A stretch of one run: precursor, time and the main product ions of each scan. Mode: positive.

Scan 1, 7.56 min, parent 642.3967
# M/Z  height
640.3804  107
639.8809  66
639.3745  247
621.3591  53
375.2014  49
343.2206  55
310.2835  70
309.2800  367
284.2663  154
283.2617  1000
177.1086  96
133.0841  217
89.0598  139
87.0429  49

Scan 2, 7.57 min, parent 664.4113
# M/Z  height
662.7227  78
662.3919  113
661.8900  205
661.3876  324
481.2657  55
437.2329  56
310.2885  48
309.2780  181
284.2659  183
283.2640  1000
177.1114  66
155.0699  57
133.0852  176
89.0603  97

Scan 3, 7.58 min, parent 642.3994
# M/Z  height
640.3826  84
639.8860  175
639.3781  356
538.2723  53
375.1929  37
310.2841  53
309.2795  402
287.1498  73
284.2664  192
283.2627  1000
177.1094  91
133.0864  237
95.0841  47
89.0609  84

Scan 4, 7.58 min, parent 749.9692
# M/Z  height
721.9417  25
687.4151  34
481.2653  37
437.2361  46
375.2007  26
309.2755  47
285.2695  34
284.2658  237
283.2631  1000
283.1941  27
243.1185  30
177.1116  71
133.0854  177
89.0591  64

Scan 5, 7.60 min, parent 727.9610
# M/Z  height
724.4274  37
708.7554  33
481.2611  36
393.2091  33
309.2775  73
287.1486  35
284.2659  129
283.2633  1000
261.1326  29
177.1132  49
155.0705  35
133.0853  163
89.0611  70
87.0443  59

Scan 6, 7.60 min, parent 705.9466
# M/Z  height
543.3907  27
481.2718  22
437.2351  24
331.1727  22
309.2780  109
288.1529  22
284.2677  149
283.2627  1000
283.1771  26
243.1207  29
239.2384  29
177.1124  97
133.0859  195
89.0605  97

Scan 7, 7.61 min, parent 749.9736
# M/Z  height
721.4459  29
708.4407  26
664.8942  23
543.3905  24
481.2603  69
437.2325  44
375.2041  52
309.2800  94
284.2644  170
283.2631  1000
261.1319  27
177.1107  67
133.0851  163
89.0601  72

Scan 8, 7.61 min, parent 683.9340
# M/Z  height
680.4074  75
665.3936  48
665.0601  71
664.7296  63
481.2639  26
309.2788  121
287.1486  35
284.2700  165
283.2629  1000
239.2368  26
177.1113  65
137.0616  26
133.0857  167
89.0607  54

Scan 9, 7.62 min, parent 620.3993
# M/Z  height
558.0176  344
541.0117  101
540.0054  1000
477.9890  406
475.9936  212
457.9848  53
455.9872  183
415.9719  126
413.9765  123
393.9715  161
353.9564  54
351.9583  60
331.9533  82
283.2619  139

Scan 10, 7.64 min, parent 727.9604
# M/Z  height
725.4385  35
724.4182  38
709.0847  41
437.2376  58
393.2103  37
309.2771  81
305.1610  37
284.2694  283
283.2640  1000
255.2322  88
177.1154  39
175.0944  36
133.0853  213
89.0605  58

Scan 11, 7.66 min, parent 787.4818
# M/Z  height
787.4746  1000
785.9711  48
785.4696  45
784.9635  82
784.4686  99
481.2619  33
311.2888  37
310.2817  132
309.2776  564
283.2683  53
265.2530  30
177.1111  48
133.0846  107
89.0604  40

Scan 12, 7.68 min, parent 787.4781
# M/Z  height
787.4729  1000
785.9777  42
785.4681  47
784.9667  131
784.4631  97
437.2307  35
311.2895  39
310.2821  198
309.2791  601
283.2661  43
175.0943  42
133.0857  76
131.0694  30
89.0584  48

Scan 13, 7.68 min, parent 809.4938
# M/Z  height
809.4864  1000
807.9785  34
807.4824  80
806.9799  105
806.4807  107
663.3264  27
525.2881  36
311.2933  30
310.2794  129
309.2794  524
265.2525  45
177.1123  54
133.0867  109
89.0610  48

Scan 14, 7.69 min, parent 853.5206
# M/Z  height
853.5124  1000
852.0135  35
851.5097  59
851.0052  107
850.5020  68
311.2892  36
310.2818  153
309.2780  608
305.1601  28
265.2545  25
177.1129  49
155.0718  26
133.0851  118
89.0609  46

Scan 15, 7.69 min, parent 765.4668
# M/Z  height
765.4628  1000
763.9587  54
763.4547  55
762.9564  80
762.4586  102
708.9190  25
463.2553  28
311.2970  55
310.2845  175
309.2790  574
283.2636  107
177.1134  54
133.0851  109
89.0617  71

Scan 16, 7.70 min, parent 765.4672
# M/Z  height
765.4597  1000
763.4503  90
762.9494  108
762.4536  181
743.9504  38
730.4359  36
312.2974  36
311.2922  55
310.2821  174
309.2796  711
283.2629  68
177.1129  57
133.0850  175
89.0608  40

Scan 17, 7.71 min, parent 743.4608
# M/Z  height
741.4416  61
740.9485  145
740.4362  141
419.2266  73
375.1998  60
331.1725  61
311.2918  77
310.2830  212
309.2799  1000
287.1417  74
283.2628  129
177.1155  104
133.0859  280
89.0604  208

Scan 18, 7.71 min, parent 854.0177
# M/Z  height
854.0157  1000
851.9920  32
851.5214  87
850.9860  73
850.5128  80
831.5034  27
765.4571  37
419.2261  30
311.2955  28
310.2810  137
309.2790  532
177.1113  53
133.0843  106
89.0586  37

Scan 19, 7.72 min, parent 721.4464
# M/Z  height
719.4261  93
718.4346  207
311.2910  120
310.2778  145
309.2786  1000
283.2678  112
177.1108  102
133.0871  106
89.0607  99
87.0454  64

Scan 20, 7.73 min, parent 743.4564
# M/Z  height
741.9391  51
741.4414  147
740.9381  97
740.4388  249
597.2932  60
311.2964  139
310.2815  366
309.2778  1000
283.2655  88
265.2543  54
177.1108  102
155.0720  57
133.0848  186
89.0594  91

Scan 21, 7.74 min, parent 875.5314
# M/Z  height
875.5248  1000
873.5376  73
873.0211  96
872.5106  51
848.0157  39
810.4920  38
311.2894  114
311.2568  122
310.2827  167
309.2769  567
133.0844  80

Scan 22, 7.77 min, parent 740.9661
# M/Z  height
739.3986  86
738.9481  161
738.4526  270
737.9486  316
737.4429  405
310.2772  194
309.2798  1000
297.2771  197
177.1065  95
133.0858  230
89.0605  181

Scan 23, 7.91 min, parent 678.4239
# M/Z  height
678.4171  1000
312.2992  144
311.2935  555
309.2838  125
133.0859  160

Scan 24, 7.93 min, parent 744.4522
# M/Z  height
744.4548  1000
742.4446  57
741.4462  96
635.4662  157
423.2499  119
311.2951  406
269.2510  51
177.1104  71
133.0838  68
113.0587  61
89.0604  53

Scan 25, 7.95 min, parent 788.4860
# M/Z  height
788.4836  1000
786.4803  70
785.9742  71
785.4698  89
437.2361  47
312.2981  81
311.2938  466
305.1594  41
177.1136  70
133.0845  103
89.0604  58

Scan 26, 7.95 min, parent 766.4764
# M/Z  height
766.4694  1000
763.9703  64
763.4548  109
569.3200  43
312.2983  97
311.2958  387
133.0848  86
89.0601  44

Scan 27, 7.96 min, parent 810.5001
# M/Z  height
810.4963  1000
807.9905  70
807.4956  83
349.1833  39
331.1725  44
312.2991  82
311.2931  451
133.0858  139
89.0600  47

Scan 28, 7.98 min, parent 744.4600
# M/Z  height
744.4545  1000
741.9559  70
741.4495  42
635.4545  48
312.2978  76
311.2952  466
243.1225  32
177.1091  39
155.0660  37
133.0837  61

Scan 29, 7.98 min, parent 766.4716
# M/Z  height
766.4681  1000
764.4709  34
763.9597  38
763.4644  94
737.4490  31
481.2561  46
312.2981  109
311.2940  495
177.1116  47
133.0839  54
89.0575  43

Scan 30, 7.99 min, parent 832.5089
# M/Z  height
832.5085  1000
830.5136  43
829.9996  97
829.5073  93
569.3148  31
481.2629  33
437.2371  35
331.1711  43
312.2953  120
311.2937  477
311.2515  31
309.2788  41
133.0846  136
89.0607  31

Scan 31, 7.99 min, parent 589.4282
# M/Z  height
589.4291  1000
481.2625  35
311.2953  77

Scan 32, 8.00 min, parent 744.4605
# M/Z  height
744.4562  1000
741.9522  69
741.4479  78
635.4478  45
423.2501  46
349.1822  30
312.2985  136
311.2950  475
177.1151  68
133.0869  54
89.0597  81

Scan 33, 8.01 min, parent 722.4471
# M/Z  height
722.4432  1000
720.4348  43
719.9316  47
719.4250  89
580.5422  28
437.2245  24
312.2986  76
311.2948  438
144.0675  33
133.0860  37

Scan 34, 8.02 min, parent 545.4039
# M/Z  height
545.4020  1000

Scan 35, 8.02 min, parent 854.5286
# M/Z  height
854.5230  1000
852.5272  58
852.0159  53
851.5214  39
766.9656  43
766.4661  40
525.2914  36
437.2367  33
393.2140  39
312.2972  116
311.2946  481
177.1130  90
133.0848  110
89.0606  82

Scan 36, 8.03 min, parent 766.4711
# M/Z  height
766.4668  1000
764.4561  38
763.9618  34
763.5054  17
763.4503  50
619.8160  17
525.2900  28
393.2072  20
331.1703  17
312.2995  90
311.2943  345
177.1140  34
133.0871  86
113.0600  16

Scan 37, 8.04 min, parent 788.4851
# M/Z  height
788.4814  1000
786.9804  24
786.4783  46
785.9695  43
785.4672  65
722.4410  20
525.2850  24
482.2663  20
481.2591  36
312.2977  69
311.2937  378
311.2533  32
177.1128  61
133.0855  89

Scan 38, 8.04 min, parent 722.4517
# M/Z  height
722.4431  1000
719.9406  49
719.4344  81
613.4697  21
579.5332  22
312.2984  89
311.2946  417
305.1511  17
177.1129  34
133.0850  104
89.0605  33
87.0438  18

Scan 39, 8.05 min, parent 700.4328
# M/Z  height
700.4294  1000
698.4239  31
697.9247  52
697.4261  61
680.4076  20
313.3050  19
312.2971  116
311.2961  375
177.1106  22
133.0872  61
87.0457  20

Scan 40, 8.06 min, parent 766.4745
# M/Z  height
766.4681  1000
764.4606  35
763.9672  54
763.4626  62
700.9345  22
481.2655  21
437.2319  19
312.2962  108
311.2943  448
287.1499  24
177.1109  25
134.0909  19
133.0859  93
89.0590  22

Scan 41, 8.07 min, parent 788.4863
# M/Z  height
788.4805  1000
786.4725  19
785.9758  54
785.4695  77
722.9460  20
525.2812  16
481.2632  22
437.2331  22
312.2982  93
311.2943  373
239.1460  17
177.1108  31
133.0852  84
89.0595  37

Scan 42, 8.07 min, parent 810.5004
# M/Z  height
810.4923  1000
808.4992  31
807.9927  63
807.4857  46
744.4509  32
722.9413  21
722.4427  24
525.2859  23
437.2393  20
375.2001  26
312.2970  120
311.2944  484
177.1116  58
133.0863  64

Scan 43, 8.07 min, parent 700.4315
# M/Z  height
700.4299  1000
698.4170  25
697.9224  29
697.4244  73
680.3943  14
481.2605  14
463.2533  17
393.2159  14
345.2370  14
312.2958  114
311.2936  461
177.1108  34
133.0852  100
89.0605  25

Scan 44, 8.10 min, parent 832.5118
# M/Z  height
832.5084  1000
830.4881  28
830.0017  76
829.5067  69
744.9500  23
744.4579  31
722.9417  28
481.2684  34
313.3081  27
312.2977  109
311.2941  505
177.1129  48
133.0849  81
89.0596  32

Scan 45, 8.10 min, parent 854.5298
# M/Z  height
854.5204  1000
852.5190  43
852.0104  66
851.5272  71
788.9797  36
788.4831  59
766.9656  66
766.4705  49
525.2896  45
312.2962  90
311.2939  530
177.1089  58
133.0872  81
89.0595  51

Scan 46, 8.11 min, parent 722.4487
# M/Z  height
722.4427  1000
720.4384  37
719.9362  28
719.4355  66
481.2656  15
312.2995  103
311.2949  506
305.1585  18
287.1482  21
177.1115  14
137.0562  15
133.0854  87
89.0600  36
87.0453  16

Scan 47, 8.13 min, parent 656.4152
# M/Z  height
656.4055  1000
653.8972  102
653.4053  108
636.3732  30
331.1785  37
312.2970  83
311.2963  520
287.1532  40
221.1368  31
181.0845  28
177.1100  72
133.0867  130
89.0577  48

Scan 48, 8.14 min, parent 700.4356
# M/Z  height
700.4286  1000
698.4234  17
697.9186  35
697.4238  62
481.2675  15
312.2972  112
311.2944  529
287.1555  17
199.0957  20
195.1229  15
177.1108  47
133.0850  71
89.0582  15
87.0450  15

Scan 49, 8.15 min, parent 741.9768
# M/Z  height
481.2573  27
375.2043  31
349.1823  24
331.1694  42
312.2976  181
311.2950  1000
287.1453  44
283.1747  27
221.1356  25
177.1117  62
175.0961  47
133.0846  140
89.0604  52
87.0443  25

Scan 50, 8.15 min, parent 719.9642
# M/Z  height
718.4365  33
717.4686  91
525.2850  22
481.2575  27
331.1806  42
313.2996  23
312.2989  203
311.2939  1000
287.1491  26
177.1134  72
155.0689  37
133.0858  126
95.0855  25
89.0599  60

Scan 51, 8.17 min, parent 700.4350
# M/Z  height
700.4293  1000
698.4286  38
697.9235  70
697.4232  105
437.2449  20
331.1736  18
313.3017  20
312.3003  152
311.2943  618
287.1466  26
195.1230  17
177.1116  40
133.0854  102
89.0598  23

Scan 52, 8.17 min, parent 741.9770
# M/Z  height
678.4164  22
656.8972  23
527.3973  24
375.2014  30
349.1814  26
313.2984  22
312.2986  171
311.2953  1000
309.2726  21
243.1187  26
199.0950  22
177.1083  28
133.0850  97
89.0609  54

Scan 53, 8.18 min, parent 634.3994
# M/Z  height
632.4379  64
632.3720  84
631.8741  80
631.4380  116
631.3810  174
602.8665  68
567.2872  100
519.2542  58
312.2981  230
311.2941  1000
309.2829  72
133.0854  245
89.0580  92

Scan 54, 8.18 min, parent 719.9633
# M/Z  height
717.4706  87
656.4089  31
481.2619  39
437.2373  37
375.2054  32
312.2971  170
311.2945  1000
309.2779  27
287.1483  39
177.1119  41
137.0587  37
133.0865  134
131.0699  34
89.0597  47

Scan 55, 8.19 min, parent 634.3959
# M/Z  height
634.3912  1000
632.3785  46
631.8823  60
631.3718  112
393.2084  41
312.2943  122
311.2941  664
309.2797  41
177.1149  58
155.0715  37
133.0857  127
89.0613  62

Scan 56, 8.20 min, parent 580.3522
# M/Z  height
580.3507  1000
578.3549  35
578.0071  34
577.6724  37
577.3492  84
310.2818  86
309.2798  151

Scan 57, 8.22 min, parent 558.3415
# M/Z  height
558.3389  1000
311.2960  42
310.2830  62
309.2803  246

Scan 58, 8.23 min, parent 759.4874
# M/Z  height
759.4885  1000
722.9346  37
722.4453  34
700.9389  29
700.4285  47
678.4113  33
312.2959  59
311.2940  159
133.0855  18
89.0611  23

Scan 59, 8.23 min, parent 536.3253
# M/Z  height
536.3229  1000
503.8172  53
497.2805  110
311.2888  54
310.2868  61
309.2789  216
133.0845  77

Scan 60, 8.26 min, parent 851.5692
# M/Z  height
851.5707  1000
849.5357  38
848.5474  23
847.5458  35
766.4784  18
311.2986  29
309.2802  20
284.2629  26
283.2647  36

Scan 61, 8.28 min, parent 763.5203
# M/Z  height
763.5165  1000
761.4844  19
760.4828  32
700.9268  12
700.4360  17
678.9098  13
678.4208  14
352.2859  12
311.2958  77
285.2709  14
284.2707  17
283.2663  23

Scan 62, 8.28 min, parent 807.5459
# M/Z  height
807.5443  1000
805.5275  20
804.5092  56
723.4388  18
722.4401  18
311.2948  57
284.2705  20
283.2650  26

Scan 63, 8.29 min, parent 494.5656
# M/Z  height
494.5672  1000
492.7992  38
492.2973  66
309.2826  74
307.1060  38

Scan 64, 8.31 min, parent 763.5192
# M/Z  height
763.5197  1000
761.5071  14
760.4937  28
352.2872  14
311.2959  54
284.2682  14
283.2684  21

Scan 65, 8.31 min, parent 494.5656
# M/Z  height
494.5663  1000
309.2793  67

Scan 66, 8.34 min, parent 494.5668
# M/Z  height
494.5667  1000
251.0464  29

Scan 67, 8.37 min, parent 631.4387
# M/Z  height
631.4397  1000
629.4389  40
311.2935  63

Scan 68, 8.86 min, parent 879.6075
# M/Z  height
879.6029  1000
877.5715  55
876.5801  39

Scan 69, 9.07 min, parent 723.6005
# M/Z  height
723.6008  1000
581.5359  17
580.5308  20
579.5375  46

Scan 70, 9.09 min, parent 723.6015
# M/Z  height
723.6014  1000
579.5333  59

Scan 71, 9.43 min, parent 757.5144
# M/Z  height
757.5151  1000
755.4637  94
389.2519  55

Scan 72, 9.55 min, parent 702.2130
# M/Z  height
698.9596  169
429.0922  180
401.3487  183
384.3274  256
371.1007  156
360.0259  119
359.0255  382
357.0670  149
356.0704  302
355.0704  1000
299.0602  403
285.0107  185
223.0638  334
167.0546  164

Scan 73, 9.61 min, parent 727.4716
# M/Z  height
727.4709  1000
704.9703  47
704.4670  133
475.2985  48
87.0430  45

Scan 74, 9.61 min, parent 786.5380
# M/Z  height
786.5371  1000
679.4753  55
389.2563  54
184.0751  80

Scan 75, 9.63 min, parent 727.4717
# M/Z  height
727.4711  1000
704.4719  46
341.1900  51

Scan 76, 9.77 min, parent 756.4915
# M/Z  height
756.4890  1000
733.4807  47
591.3817  42
533.3319  57
87.0477  42

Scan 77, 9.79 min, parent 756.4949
# M/Z  height
756.4896  1000
733.4824  48
707.4556  43

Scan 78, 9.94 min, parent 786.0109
# M/Z  height
786.0160  1000
763.5167  62
591.3701  69
417.2423  51
87.0431  72

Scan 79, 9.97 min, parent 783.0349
# M/Z  height
708.4545  712
649.4153  616
475.2853  1000
417.2557  736
157.1208  608

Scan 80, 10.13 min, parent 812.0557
# M/Z  height
765.4902  692
707.4458  742
591.3743  992
533.3295  1000
475.2948  808
417.2480  800
258.1608  733

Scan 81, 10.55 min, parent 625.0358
# M/Z  height
623.0316  178
622.0287  1000
558.0168  36
540.0062  109
477.9892  46
475.9923  22

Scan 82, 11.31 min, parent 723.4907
# M/Z  height
686.4374  184
685.4359  736
665.4732  93
664.4550  272
663.4543  850
609.3997  73
608.3934  356
607.3911  956
552.3350  295
551.3282  1000
496.2679  237
495.2670  585
440.2114  69
439.2047  136

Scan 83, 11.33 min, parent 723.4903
# M/Z  height
686.4355  273
685.4352  917
665.4589  81
664.4560  468
663.4565  939
609.3945  94
608.3905  472
607.3912  952
553.3318  84
552.3312  408
551.3307  1000
496.2674  215
495.2636  740
439.2027  97

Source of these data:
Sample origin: Leptospira
Instrument: maXis
Sample: method: C18 LC-MS/MS positive mode, maXis; medium: minimal medium; strain: Manilae
Data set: Leptospira-media-test
